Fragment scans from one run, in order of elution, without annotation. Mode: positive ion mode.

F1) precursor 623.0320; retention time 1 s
m/z 331.9445 [0.13] 393.9637 [0.22] 413.9696 [0.15] 415.9664 [0.14] 455.9824 [0.17] 475.9897 [0.21] 477.9852 [0.36] 540.0036 [1.00] 558.0146 [0.32] 623.0311 [0.88].

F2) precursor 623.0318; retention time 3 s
m/z 393.9635 [0.22] 413.9687 [0.14] 415.9662 [0.14] 455.9821 [0.17] 475.9902 [0.20] 477.9852 [0.36] 540.0035 [1.00] 541.0057 [0.10] 558.0156 [0.28] 623.0320 [0.94].

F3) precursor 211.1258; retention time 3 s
m/z 70.0297 [0.52] 98.0294 [0.60] 114.0633 [0.44] 122.9967 [0.31] 138.1018 [0.73] 153.0408 [0.19] 154.0501 [1.00] 155.1302 [0.18] 183.1282 [0.56] 211.1250 [0.91].

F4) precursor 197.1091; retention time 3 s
m/z 70.0300 [0.24] 72.0471 [0.11] 98.0295 [0.60] 100.0456 [0.14] 124.0853 [0.46] 141.1155 [0.10] 153.0416 [0.23] 154.0497 [1.00] 169.1116 [0.35] 197.1094 [0.46].

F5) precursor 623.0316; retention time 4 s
m/z 331.9436 [0.10] 393.9632 [0.20] 413.9692 [0.14] 415.9659 [0.13] 455.9818 [0.22] 475.9903 [0.22] 477.9853 [0.39] 540.0040 [0.98] 558.0141 [0.33] 623.0312 [1.00].

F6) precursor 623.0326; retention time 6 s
m/z 331.9432 [0.12] 393.9645 [0.21] 413.9690 [0.14] 415.9657 [0.12] 455.9819 [0.20] 475.9895 [0.21] 477.9844 [0.36] 540.0043 [1.00] 558.0142 [0.33] 623.0314 [0.91].

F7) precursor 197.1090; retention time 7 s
m/z 70.0306 [0.43] 72.0464 [0.09] 98.0292 [0.35] 100.0465 [0.11] 124.0852 [0.42] 141.1154 [0.16] 153.0418 [0.17] 154.0505 [1.00] 169.1105 [0.31] 197.1104 [0.38].

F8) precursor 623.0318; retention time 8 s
m/z 331.9436 [0.11] 393.9621 [0.22] 413.9703 [0.12] 415.9659 [0.13] 455.9828 [0.20] 475.9888 [0.22] 477.9854 [0.36] 540.0040 [1.00] 558.0154 [0.33] 623.0311 [0.93].

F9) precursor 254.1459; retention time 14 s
m/z 70.0299 [0.03] 98.0296 [0.12] 125.0440 [0.21] 166.1118 [0.04] 167.0956 [0.40] 168.0990 [0.03] 194.1089 [0.14] 195.0932 [1.00] 196.0964 [0.08] 254.1460 [0.11].

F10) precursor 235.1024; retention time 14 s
m/z 82.0197 [0.09] 83.0275 [0.05] 93.0134 [0.06] 110.0424 [1.00] 154.0495 [0.06] 162.0799 [0.18] 166.0384 [0.05] 207.1053 [0.09] 217.0908 [0.09] 235.1024 [0.58].

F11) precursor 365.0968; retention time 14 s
m/z 70.0297 [0.08] 110.0427 [0.10] 127.0602 [0.08] 129.0750 [0.08] 140.0432 [1.00] 203.0338 [0.33] 231.1061 [0.06] 362.1711 [0.12] 363.1734 [0.18] 365.0970 [0.76].

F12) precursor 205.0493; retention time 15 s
m/z 70.0295 [0.05] 84.0476 [0.14] 84.9966 [0.10] 91.0213 [0.03] 110.0426 [0.05] 115.0087 [1.00] 125.0455 [0.04] 136.0514 [0.03] 154.0493 [0.04] 205.0504 [0.05].

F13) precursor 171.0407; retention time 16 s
m/z 79.0206 [0.03] 81.0235 [0.02] 106.0353 [0.06] 123.0410 [0.03] 124.0484 [0.09] 134.0343 [1.00] 135.0378 [0.16] 152.0468 [0.18] 153.0501 [0.03] 171.0403 [0.02].

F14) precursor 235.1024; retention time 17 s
m/z 70.0302 [0.05] 82.0196 [0.08] 83.0274 [0.06] 93.0134 [0.06] 110.0424 [1.00] 154.0498 [0.05] 162.0798 [0.16] 207.1050 [0.08] 217.0910 [0.08] 235.1026 [0.49].

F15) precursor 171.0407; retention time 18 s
m/z 79.0209 [0.03] 96.0493 [0.02] 106.0358 [0.06] 123.0406 [0.02] 124.0485 [0.09] 134.0341 [1.00] 135.0377 [0.15] 152.0467 [0.20] 153.0497 [0.02] 171.0404 [0.02].

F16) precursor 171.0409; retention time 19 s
m/z 79.0213 [0.02] 80.0162 [0.02] 94.0337 [0.03] 96.0500 [0.02] 106.0356 [0.05] 124.0483 [0.09] 134.0341 [1.00] 135.0374 [0.15] 152.0465 [0.20] 153.0496 [0.03].

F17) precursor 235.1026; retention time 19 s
m/z 70.0300 [0.06] 82.0196 [0.09] 83.0274 [0.06] 93.0132 [0.06] 110.0424 [1.00] 162.0799 [0.20] 166.0388 [0.07] 207.1054 [0.10] 217.0900 [0.09] 235.1022 [0.67].

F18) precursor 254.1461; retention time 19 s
m/z 70.0299 [0.05] 98.0295 [0.14] 110.0418 [0.06] 125.0440 [0.24] 166.1109 [0.05] 167.0955 [0.46] 194.1090 [0.17] 195.0932 [1.00] 196.0964 [0.08] 254.1458 [0.12].

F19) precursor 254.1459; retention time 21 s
m/z 70.0300 [0.03] 98.0295 [0.12] 122.0689 [0.03] 125.0439 [0.22] 166.1113 [0.05] 167.0955 [0.46] 194.1089 [0.18] 195.0931 [1.00] 196.0963 [0.07] 254.1462 [0.12].

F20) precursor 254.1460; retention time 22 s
m/z 98.0294 [0.14] 122.0692 [0.04] 125.0440 [0.24] 166.1114 [0.06] 167.0955 [0.48] 168.0987 [0.04] 194.1088 [0.20] 195.0930 [1.00] 196.0964 [0.08] 254.1458 [0.11].

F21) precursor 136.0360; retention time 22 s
m/z 77.0038 [0.02] 91.0222 [0.04] 91.9928 [0.23] 94.0091 [0.08] 103.0244 [0.03] 109.0214 [0.07] 119.0075 [1.00] 120.0106 [0.04] 136.0364 [0.51].

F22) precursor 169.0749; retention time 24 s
m/z 70.0300 [1.00] 72.0094 [0.23] 96.0502 [0.32] 98.0294 [0.37] 103.0242 [0.13] 104.0271 [0.26] 121.0562 [0.32] 134.0343 [0.34] 152.0465 [0.14] 169.0749 [0.89].

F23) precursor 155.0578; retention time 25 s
m/z 70.0297 [0.69] 82.0321 [0.41] 85.0063 [0.13] 98.0298 [0.09] 99.0615 [0.12] 124.0360 [0.09] 127.0183 [0.08] 127.0591 [0.44] 130.0385 [0.11] 155.0579 [1.00].

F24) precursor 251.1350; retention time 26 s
m/z 70.0302 [0.03] 98.0294 [0.09] 110.0423 [0.20] 125.0439 [0.20] 167.0954 [0.28] 178.1126 [0.07] 194.1091 [0.05] 195.0930 [1.00] 196.0964 [0.04] 251.1348 [0.04].

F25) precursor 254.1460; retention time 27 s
m/z 70.0302 [0.04] 98.0294 [0.14] 125.0439 [0.24] 167.0955 [0.31] 169.1114 [0.09] 194.1085 [0.05] 195.0930 [1.00] 196.0963 [0.08] 197.1085 [0.11] 254.1460 [0.08].

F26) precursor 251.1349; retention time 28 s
m/z 98.0294 [0.09] 110.0423 [0.39] 125.0439 [0.19] 136.0361 [0.13] 167.0956 [0.28] 178.1124 [0.11] 194.1088 [0.05] 195.0930 [1.00] 196.0956 [0.03] 251.1344 [0.07].

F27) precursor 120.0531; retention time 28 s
m/z 77.0045 [0.48] 78.0092 [0.07] 91.0225 [0.28] 93.0390 [0.08] 95.0186 [0.10] 102.0152 [0.10] 103.0249 [1.00] 104.0248 [0.10] 105.0152 [0.15] 120.0542 [0.10].

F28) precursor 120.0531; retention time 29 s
m/z 77.0042 [0.25] 91.0228 [0.29] 93.0257 [0.07] 95.0180 [0.28] 102.0171 [0.09] 103.0250 [1.00] 104.0261 [0.12] 105.0154 [0.10] 118.0368 [0.08] 120.0531 [0.11].

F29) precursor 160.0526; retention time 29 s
m/z 115.0259 [0.22] 117.0295 [0.17] 118.0358 [0.03] 130.0387 [1.00] 131.0441 [0.10] 132.0547 [0.25] 142.0403 [0.07] 143.0481 [0.30] 158.0367 [0.04] 160.0525 [0.40].

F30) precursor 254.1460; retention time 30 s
m/z 98.0294 [0.24] 125.0439 [0.22] 152.0831 [0.12] 167.0956 [0.32] 169.1113 [0.37] 194.1089 [0.09] 195.0930 [1.00] 196.0960 [0.08] 197.1086 [0.45] 254.1460 [0.09].

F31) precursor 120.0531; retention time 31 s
m/z 65.0019 [0.09] 77.0053 [0.24] 91.0219 [0.45] 93.0366 [0.08] 95.0177 [0.17] 102.0169 [0.10] 103.0244 [1.00] 104.0272 [0.12] 105.0157 [0.08] 117.0271 [0.08].

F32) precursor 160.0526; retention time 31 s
m/z 115.0257 [0.23] 117.0293 [0.19] 118.0359 [0.03] 130.0387 [1.00] 131.0436 [0.11] 132.0545 [0.28] 142.0402 [0.06] 143.0478 [0.29] 158.0366 [0.04] 160.0527 [0.40].

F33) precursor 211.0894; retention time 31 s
m/z 70.0299 [0.23] 86.0275 [0.25] 98.0294 [0.58] 114.0266 [0.72] 118.0380 [0.11] 120.0164 [0.13] 132.0177 [0.09] 146.0355 [0.25] 168.0333 [0.13] 211.0892 [1.00].

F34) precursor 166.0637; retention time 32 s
m/z 70.0300 [0.02] 77.0047 [0.04] 79.0207 [0.05] 91.0225 [0.10] 93.0386 [0.09] 103.0243 [0.90] 104.0280 [0.04] 119.0448 [0.02] 120.0531 [1.00] 121.0566 [0.05].

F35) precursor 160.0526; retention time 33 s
m/z 115.0261 [0.25] 117.0292 [0.19] 118.0363 [0.03] 130.0388 [1.00] 131.0435 [0.10] 132.0543 [0.28] 142.0400 [0.08] 143.0480 [0.33] 158.0368 [0.04] 160.0527 [0.41].

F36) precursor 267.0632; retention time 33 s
m/z 98.0296 [0.30] 100.0451 [0.22] 107.0199 [0.21] 110.0420 [0.21] 120.0531 [1.00] 130.9754 [0.42] 136.0365 [0.36] 148.9879 [0.28] 183.1288 [0.69] 211.1260 [0.97].

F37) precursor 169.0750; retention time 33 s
m/z 70.0301 [1.00] 72.0098 [0.17] 96.0500 [0.26] 98.0293 [0.41] 103.0242 [0.17] 104.0278 [0.45] 120.0526 [0.14] 121.0562 [0.47] 141.0771 [0.15] 169.0746 [0.52].

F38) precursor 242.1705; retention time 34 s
m/z 84.0480 [0.35] 85.0068 [0.19] 86.0639 [0.23] 112.0470 [0.30] 113.0788 [0.58] 141.0771 [1.00] 152.1192 [0.50] 181.0764 [0.44] 197.1452 [0.54] 225.1422 [0.98].

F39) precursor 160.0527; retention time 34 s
m/z 115.0260 [0.25] 117.0290 [0.18] 118.0360 [0.03] 130.0386 [1.00] 131.0434 [0.09] 132.0543 [0.26] 142.0399 [0.07] 143.0480 [0.30] 158.0358 [0.04] 160.0522 [0.44].

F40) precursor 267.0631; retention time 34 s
m/z 98.0293 [0.26] 107.0193 [0.15] 110.0413 [0.15] 120.0534 [0.21] 130.9752 [0.27] 136.0365 [0.20] 148.9883 [0.22] 166.1011 [0.15] 183.1287 [0.74] 211.1256 [1.00].

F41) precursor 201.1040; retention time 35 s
m/z 86.0640 [0.47] 126.0646 [0.12] 128.0806 [0.14] 130.0385 [1.00] 141.0764 [0.10] 142.0400 [0.09] 143.0477 [0.20] 153.0777 [0.16] 158.0619 [0.30] 159.0685 [0.21].

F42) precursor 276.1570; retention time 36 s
m/z 84.0481 [0.35] 91.0227 [0.70] 112.0472 [0.18] 113.0058 [0.16] 120.0531 [1.00] 130.0388 [0.21] 175.0648 [0.88] 186.1066 [0.45] 231.1323 [0.43] 259.1291 [0.80].

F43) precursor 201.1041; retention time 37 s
m/z 86.0644 [0.67] 114.0639 [0.18] 126.0637 [0.19] 128.0801 [0.28] 130.0385 [1.00] 143.0475 [0.16] 153.0783 [0.32] 158.0603 [0.20] 159.0684 [0.28] 173.1065 [0.19].

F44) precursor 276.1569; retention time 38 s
m/z 84.0481 [0.35] 91.0226 [0.79] 112.0475 [0.20] 113.0058 [0.15] 120.0533 [1.00] 130.0387 [0.23] 175.0647 [0.90] 186.1072 [0.48] 231.1320 [0.44] 259.1294 [0.97].

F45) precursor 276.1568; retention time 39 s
m/z 84.0481 [0.34] 91.0228 [0.69] 112.0473 [0.20] 113.0059 [0.16] 120.0533 [1.00] 130.0385 [0.24] 175.0648 [0.88] 186.1078 [0.39] 231.1326 [0.40] 259.1289 [0.97].

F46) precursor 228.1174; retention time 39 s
m/z 70.0303 [0.10] 85.0073 [0.23] 86.0639 [0.10] 96.0495 [0.09] 113.0061 [0.09] 113.0786 [0.55] 141.0771 [1.00] 159.0681 [0.19] 169.0742 [0.16] 211.0891 [0.14].

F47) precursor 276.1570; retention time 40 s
m/z 84.0483 [0.30] 91.0226 [0.76] 112.0471 [0.20] 113.0061 [0.16] 120.0529 [1.00] 130.0385 [0.22] 175.0650 [0.98] 186.1073 [0.44] 231.1320 [0.42] 259.1292 [0.91].

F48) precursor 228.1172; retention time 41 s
m/z 70.0300 [0.15] 84.0479 [0.14] 85.0072 [0.32] 86.0641 [0.12] 96.0498 [0.13] 113.0787 [0.60] 141.0771 [1.00] 159.0683 [0.12] 169.0749 [0.15] 211.0883 [0.15].

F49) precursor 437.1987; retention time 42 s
m/z 70.0300 [0.34] 110.0426 [0.15] 115.0586 [0.16] 127.0601 [0.23] 136.0502 [0.74] 155.0582 [0.25] 203.0841 [1.00] 207.0949 [0.22] 212.1213 [0.29] 269.1468 [0.16].

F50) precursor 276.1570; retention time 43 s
m/z 84.0482 [0.30] 91.0227 [0.78] 112.0470 [0.19] 113.0063 [0.17] 120.0532 [1.00] 130.0386 [0.23] 175.0651 [0.86] 186.1073 [0.42] 231.1327 [0.40] 259.1292 [0.89].

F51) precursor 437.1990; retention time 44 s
m/z 70.0302 [0.44] 110.0427 [0.31] 115.0585 [0.25] 127.0597 [0.50] 136.0502 [0.75] 155.0580 [0.43] 156.0539 [0.27] 203.0833 [1.00] 212.1218 [0.41] 269.1474 [0.27].

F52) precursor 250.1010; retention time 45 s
m/z 70.0300 [0.48] 84.0477 [0.42] 110.0422 [1.00] 112.0568 [0.22] 120.0537 [0.30] 125.0437 [0.26] 129.0751 [0.22] 136.0379 [0.42] 146.0350 [0.36] 195.0927 [0.28].

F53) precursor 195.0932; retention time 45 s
m/z 70.0296 [0.24] 84.0471 [0.03] 98.0295 [1.00] 103.0245 [0.05] 120.0536 [0.09] 124.0844 [0.06] 148.0876 [0.08] 154.0503 [0.12] 169.1136 [0.03] 195.0929 [0.48].

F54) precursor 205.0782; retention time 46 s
m/z 115.0260 [0.20] 118.0373 [1.00] 130.0386 [0.16] 132.0547 [0.29] 142.0402 [0.23] 143.0480 [0.44] 144.0557 [0.41] 146.0354 [0.89] 159.0685 [0.15] 170.0378 [0.19].

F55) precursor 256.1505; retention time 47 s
m/z 70.0300 [0.87] 84.0483 [0.41] 127.0600 [0.62] 129.0756 [0.39] 130.0601 [0.44] 147.0886 [0.62] 155.0577 [0.38] 183.1284 [0.43] 195.0935 [0.51] 244.1502 [1.00].

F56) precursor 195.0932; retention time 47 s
m/z 70.0303 [0.39] 98.0297 [1.00] 99.0336 [0.05] 103.0258 [0.06] 120.0538 [0.14] 124.0861 [0.08] 148.0877 [0.06] 154.0509 [0.11] 169.1114 [0.05] 195.0927 [0.44].

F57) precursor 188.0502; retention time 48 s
m/z 91.0228 [0.24] 115.0261 [0.42] 116.0317 [0.08] 117.0302 [0.19] 118.0373 [1.00] 142.0404 [0.24] 143.0482 [0.72] 144.0555 [0.24] 146.0355 [0.28] 170.0377 [0.09].

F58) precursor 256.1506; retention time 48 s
m/z 70.0301 [0.77] 84.0484 [0.35] 127.0597 [0.67] 129.0754 [0.37] 130.0597 [0.41] 147.0884 [0.58] 155.0578 [0.31] 183.1278 [0.38] 195.0928 [0.32] 244.1496 [1.00].

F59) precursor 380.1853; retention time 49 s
m/z 70.0305 [0.06] 84.0480 [0.07] 86.0640 [0.15] 110.0424 [0.96] 111.0459 [0.06] 129.0751 [0.08] 156.0531 [1.00] 157.0563 [0.10] 197.1093 [0.22] 380.1848 [0.16].

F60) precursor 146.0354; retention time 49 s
m/z 89.0066 [0.06] 90.0141 [0.06] 91.0225 [1.00] 115.0258 [0.28] 116.0301 [0.06] 117.0289 [0.76] 118.0371 [0.53] 128.0226 [0.10] 143.0482 [0.27] 144.0550 [0.34].

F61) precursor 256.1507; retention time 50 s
m/z 70.0303 [0.68] 84.0483 [0.36] 127.0599 [0.60] 129.0762 [0.35] 130.0598 [0.38] 147.0882 [0.60] 155.0582 [0.31] 183.1283 [0.39] 195.0934 [0.29] 244.1492 [1.00].

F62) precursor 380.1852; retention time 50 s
m/z 84.0117 [0.05] 84.0482 [0.05] 86.0645 [0.11] 110.0422 [0.92] 111.0448 [0.06] 129.0755 [0.09] 156.0533 [1.00] 157.0562 [0.09] 197.1089 [0.18] 380.1847 [0.20].

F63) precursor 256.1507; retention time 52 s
m/z 70.0304 [0.67] 84.0484 [0.25] 127.0598 [0.64] 129.0755 [0.41] 130.0601 [0.47] 147.0883 [0.63] 155.0582 [0.30] 183.1277 [0.40] 226.1382 [0.22] 244.1491 [1.00].

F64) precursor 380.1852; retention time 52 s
m/z 70.0294 [0.08] 84.0114 [0.08] 86.0642 [0.14] 110.0425 [0.87] 129.0747 [0.12] 156.0532 [1.00] 157.0567 [0.07] 197.1088 [0.18] 378.2037 [0.08] 380.1838 [0.15].

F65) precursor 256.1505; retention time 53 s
m/z 70.0300 [0.74] 84.0480 [0.28] 127.0598 [0.67] 129.0760 [0.35] 130.0597 [0.39] 147.0881 [0.64] 155.0578 [0.28] 183.1283 [0.41] 226.1379 [0.19] 244.1501 [1.00].

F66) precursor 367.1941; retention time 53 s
m/z 110.0422 [0.85] 129.0756 [0.80] 130.0235 [0.48] 147.0524 [0.39] 181.0761 [0.92] 188.0503 [0.35] 209.0738 [0.43] 231.1072 [1.00] 249.0817 [0.30] 284.1224 [0.70].

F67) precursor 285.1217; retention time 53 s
m/z 70.0297 [0.05] 82.0197 [0.05] 83.0270 [0.05] 110.0424 [1.00] 120.0531 [0.36] 166.0386 [0.09] 212.0997 [0.36] 257.1248 [0.09] 268.0943 [0.08] 285.1214 [0.28].

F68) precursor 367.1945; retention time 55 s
m/z 110.0426 [0.99] 129.0757 [0.75] 130.0235 [0.49] 147.0523 [0.33] 181.0762 [0.93] 188.0504 [0.43] 209.0737 [0.53] 231.1073 [1.00] 249.0831 [0.37] 284.1223 [0.65].

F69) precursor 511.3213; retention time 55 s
m/z 127.0601 [0.28] 129.0759 [0.13] 130.0600 [0.06] 147.0884 [0.19] 155.0581 [0.57] 156.0610 [0.07] 226.1380 [0.13] 244.1498 [1.00] 245.1527 [0.19] 511.3209 [0.24].

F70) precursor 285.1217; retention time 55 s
m/z 82.0194 [0.07] 83.0271 [0.06] 110.0424 [1.00] 120.0534 [0.40] 129.0758 [0.06] 166.0382 [0.09] 212.0997 [0.40] 257.1247 [0.12] 268.0923 [0.09] 285.1209 [0.27].

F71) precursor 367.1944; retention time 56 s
m/z 70.0301 [0.34] 110.0423 [1.00] 129.0759 [0.81] 130.0238 [0.51] 147.0520 [0.45] 181.0761 [0.89] 188.0506 [0.89] 209.0739 [0.46] 231.1070 [0.99] 284.1218 [0.71].

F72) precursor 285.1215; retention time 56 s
m/z 70.0297 [0.07] 82.0197 [0.07] 83.0276 [0.07] 110.0422 [1.00] 120.0530 [0.35] 166.0388 [0.08] 212.0997 [0.37] 257.1244 [0.11] 268.0932 [0.07] 285.1216 [0.22].

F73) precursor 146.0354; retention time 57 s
m/z 90.0140 [0.07] 91.0226 [1.00] 115.0256 [0.24] 116.0304 [0.07] 117.0298 [0.72] 118.0373 [0.55] 127.0265 [0.05] 128.0228 [0.05] 143.0483 [0.33] 144.0556 [0.29].

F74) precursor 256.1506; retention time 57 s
m/z 70.0302 [0.89] 84.0479 [0.32] 127.0598 [0.69] 129.0758 [0.35] 130.0599 [0.47] 147.0883 [0.61] 155.0581 [0.29] 183.1286 [0.37] 226.1380 [0.17] 244.1497 [1.00].

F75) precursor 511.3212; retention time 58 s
m/z 70.0302 [0.05] 127.0598 [0.29] 129.0759 [0.12] 147.0884 [0.19] 155.0578 [0.55] 156.0606 [0.06] 226.1375 [0.12] 244.1499 [1.00] 245.1528 [0.16] 511.3208 [0.23].

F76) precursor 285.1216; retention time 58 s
m/z 70.0303 [0.11] 82.0198 [0.08] 83.0274 [0.08] 84.0477 [0.06] 110.0423 [1.00] 120.0534 [0.39] 166.0389 [0.10] 212.1000 [0.37] 257.1244 [0.14] 285.1210 [0.27].

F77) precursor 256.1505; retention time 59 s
m/z 70.0301 [0.96] 84.0481 [0.35] 127.0598 [0.69] 129.0755 [0.37] 130.0601 [0.51] 147.0882 [0.67] 155.0575 [0.32] 183.1283 [0.41] 226.1379 [0.19] 244.1495 [1.00].

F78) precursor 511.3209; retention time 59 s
m/z 70.0300 [0.06] 127.0599 [0.29] 129.0756 [0.12] 147.0887 [0.19] 155.0580 [0.54] 156.0612 [0.05] 226.1377 [0.12] 244.1498 [1.00] 245.1528 [0.15] 511.3205 [0.24].

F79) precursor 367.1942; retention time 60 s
m/z 70.0303 [0.23] 110.0424 [0.55] 129.0756 [0.41] 146.0350 [0.23] 181.0763 [0.57] 188.0504 [1.00] 205.0781 [0.21] 209.0732 [0.26] 231.1075 [0.52] 284.1227 [0.32].

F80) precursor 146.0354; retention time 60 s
m/z 90.0137 [0.07] 91.0226 [1.00] 115.0257 [0.33] 116.0301 [0.08] 117.0298 [0.94] 118.0375 [0.65] 119.0404 [0.05] 143.0479 [0.35] 144.0553 [0.28] 146.0361 [0.06].

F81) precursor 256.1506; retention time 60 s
m/z 70.0302 [0.90] 84.0480 [0.34] 127.0598 [0.68] 129.0758 [0.41] 130.0598 [0.48] 147.0883 [0.61] 155.0579 [0.28] 183.1285 [0.41] 226.1373 [0.17] 244.1496 [1.00].

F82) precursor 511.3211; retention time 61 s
m/z 70.0300 [0.07] 127.0600 [0.34] 129.0751 [0.14] 147.0884 [0.19] 155.0580 [0.65] 156.0603 [0.07] 226.1384 [0.13] 244.1496 [1.00] 245.1533 [0.16] 511.3194 [0.23].

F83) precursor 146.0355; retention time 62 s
m/z 65.0029 [0.08] 91.0225 [1.00] 115.0255 [0.23] 116.0338 [0.09] 117.0296 [0.80] 118.0361 [0.54] 142.0400 [0.09] 143.0485 [0.37] 144.0563 [0.44] 146.0342 [0.11].

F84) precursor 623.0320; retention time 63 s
m/z 331.9444 [0.12] 393.9639 [0.22] 413.9703 [0.13] 415.9673 [0.14] 455.9818 [0.19] 475.9906 [0.23] 477.9851 [0.40] 540.0041 [1.00] 558.0159 [0.34] 623.0317 [0.97].

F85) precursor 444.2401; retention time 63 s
m/z 70.0305 [0.17] 86.0637 [0.14] 130.0235 [0.16] 146.0360 [0.20] 147.0520 [0.50] 173.1068 [0.27] 188.0500 [0.52] 230.0962 [0.35] 244.1133 [1.00] 245.1168 [0.14].

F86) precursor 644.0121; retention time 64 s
m/z 127.0604 [0.51] 129.0756 [0.59] 155.0575 [0.31] 189.0667 [0.38] 225.1042 [0.29] 226.0997 [0.33] 244.1142 [0.28] 641.3158 [0.27] 642.3134 [0.45] 644.0112 [1.00].

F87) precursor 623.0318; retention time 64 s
m/z 331.9422 [0.11] 393.9648 [0.20] 413.9712 [0.15] 415.9657 [0.12] 455.9828 [0.17] 475.9904 [0.22] 477.9852 [0.38] 540.0039 [1.00] 558.0148 [0.31] 623.0322 [0.90].

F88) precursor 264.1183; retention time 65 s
m/z 84.0490 [0.26] 86.0638 [0.21] 91.0227 [1.00] 120.0535 [0.36] 130.0382 [0.56] 147.0672 [0.24] 157.0534 [0.25] 175.0644 [0.94] 203.0624 [0.40] 209.1096 [0.21].

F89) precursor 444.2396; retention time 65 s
m/z 70.0303 [0.19] 86.0646 [0.11] 130.0234 [0.14] 147.0520 [0.56] 173.1071 [0.29] 188.0502 [0.19] 227.0858 [0.12] 230.0964 [0.25] 244.1131 [1.00] 245.1164 [0.15].

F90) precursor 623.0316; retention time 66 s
m/z 331.9439 [0.12] 393.9636 [0.23] 413.9713 [0.13] 415.9651 [0.12] 455.9821 [0.21] 475.9890 [0.24] 477.9854 [0.37] 540.0037 [1.00] 558.0154 [0.35] 623.0306 [0.87].

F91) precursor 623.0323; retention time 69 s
m/z 331.9440 [0.13] 393.9640 [0.21] 413.9694 [0.13] 415.9658 [0.14] 455.9827 [0.19] 475.9897 [0.21] 477.9857 [0.37] 540.0046 [1.00] 558.0154 [0.31] 623.0321 [0.89].

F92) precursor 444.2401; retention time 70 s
m/z 70.0303 [0.26] 127.0607 [0.12] 129.0757 [0.17] 130.0233 [0.25] 147.0521 [0.53] 173.1066 [0.26] 227.0851 [0.16] 230.0959 [0.15] 244.1126 [1.00] 245.1170 [0.12].

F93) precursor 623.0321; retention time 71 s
m/z 331.9435 [0.11] 393.9634 [0.23] 413.9720 [0.13] 415.9656 [0.12] 455.9830 [0.16] 475.9896 [0.20] 477.9854 [0.38] 540.0038 [1.00] 558.0154 [0.33] 623.0313 [0.85].

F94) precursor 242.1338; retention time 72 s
m/z 70.0303 [0.14] 84.0117 [1.00] 86.0635 [0.80] 91.0229 [0.10] 120.0521 [0.12] 129.0397 [0.30] 152.0811 [0.14] 169.1129 [0.14] 197.1084 [0.79] 198.1124 [0.11].

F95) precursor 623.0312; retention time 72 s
m/z 331.9432 [0.11] 393.9624 [0.22] 413.9692 [0.15] 415.9663 [0.15] 455.9812 [0.21] 475.9893 [0.23] 477.9860 [0.37] 540.0033 [1.00] 558.0153 [0.32] 623.0312 [0.94].

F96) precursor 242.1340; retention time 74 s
m/z 84.0117 [1.00] 86.0641 [0.88] 91.0231 [0.13] 120.0532 [0.12] 129.0396 [0.26] 130.0388 [0.12] 141.0768 [0.13] 169.1119 [0.19] 197.0508 [0.16] 197.1084 [0.78].

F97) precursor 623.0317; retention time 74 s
m/z 331.9441 [0.10] 393.9630 [0.22] 413.9710 [0.14] 415.9659 [0.13] 455.9831 [0.18] 475.9898 [0.23] 477.9858 [0.35] 540.0035 [1.00] 558.0143 [0.31] 623.0315 [0.84].

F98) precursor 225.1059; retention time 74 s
m/z 84.0112 [0.49] 84.0472 [0.43] 86.0275 [1.00] 86.0648 [0.36] 114.0625 [0.90] 120.0537 [0.43] 130.9738 [0.31] 134.0706 [0.70] 136.0859 [0.55] 170.0465 [0.37].

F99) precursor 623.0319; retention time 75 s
m/z 393.9636 [0.21] 413.9702 [0.15] 415.9639 [0.11] 455.9827 [0.18] 475.9900 [0.20] 477.9838 [0.37] 540.0039 [1.00] 541.0057 [0.10] 558.0156 [0.30] 623.0311 [0.89].

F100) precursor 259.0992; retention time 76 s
m/z 70.0302 [0.41] 91.0222 [0.63] 107.0201 [1.00] 120.0534 [0.45] 136.0508 [0.71] 154.0493 [0.40] 155.0574 [0.31] 175.0657 [0.50] 197.1092 [0.77] 203.0618 [0.28].

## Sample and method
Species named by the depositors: Skin microbe isolates
MS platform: impact HD
Preparation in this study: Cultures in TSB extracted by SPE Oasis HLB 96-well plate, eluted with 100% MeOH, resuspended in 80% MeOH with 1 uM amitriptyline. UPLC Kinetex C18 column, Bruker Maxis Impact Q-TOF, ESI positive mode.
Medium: TSB
Setting: human skin isolate
Extract: SPE HLB, 100% MeOH elution
Material: culture extract of skin isolate
Title: Human Skin Microbiome Isolates
Tags: Microorganisms, Human skin, Skin isolates, Skin microbiome
